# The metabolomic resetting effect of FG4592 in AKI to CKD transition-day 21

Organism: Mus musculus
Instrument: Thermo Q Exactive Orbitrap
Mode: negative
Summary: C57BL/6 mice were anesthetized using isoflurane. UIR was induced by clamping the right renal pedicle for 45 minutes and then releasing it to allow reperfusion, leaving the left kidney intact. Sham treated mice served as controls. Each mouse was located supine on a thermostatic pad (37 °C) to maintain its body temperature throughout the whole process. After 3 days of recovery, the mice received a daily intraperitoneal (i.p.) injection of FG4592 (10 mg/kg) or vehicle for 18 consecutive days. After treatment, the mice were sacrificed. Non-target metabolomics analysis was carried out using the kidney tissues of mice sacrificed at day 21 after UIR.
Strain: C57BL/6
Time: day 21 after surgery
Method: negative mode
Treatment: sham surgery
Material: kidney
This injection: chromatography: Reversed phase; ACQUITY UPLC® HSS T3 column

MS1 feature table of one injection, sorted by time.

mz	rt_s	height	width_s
269.015	377	5.6e4	4
351.014	377	5.5e4	5
159.092	377	5.3e4	3
212.092	377	5.2e4	5
445.129	377	5.1e4	3
343.996	377	4.4e4	4
491.126	377	4.2e4	4
377.086	377	4.2e4	4
270.096	377	3.8e4	4
404.105	377	3.6e4	5
243.135	377	3.6e4	6
491.227	377	3.5e4	3
186.055	377	3.4e4	3
286.006	377	3.2e4	3
150.041	377	2.9e4	7
180.102	377	2.8e4	5
346.992	377	2.8e4	3
497.142	377	2.7e4	4
265.104	378	1.5e5	4
387.214	378	1.2e5	4
194.082	378	6.9e4	6
395.183	378	6.1e4	4
240.082	378	5.8e4	3
400.112	378	5.8e4	4
376.074	378	5.3e4	5
224.093	378	5.2e4	5
179.045	378	5.1e4	6
216.033	378	4.9e4	4
188.056	378	4.7e4	6
321.156	378	4.2e4	4
175.060	378	3.8e4	6
317.063	378	3.7e4	5
152.071	378	3.2e4	32
311.114	378	2.7e4	7
255.046	378	2.7e4	4
140.107	379	2.1e5	4
401.113	379	1.1e5	3
323.089	379	8.7e4	3
428.132	379	7.9e4	3
275.104	379	5.1e4	3
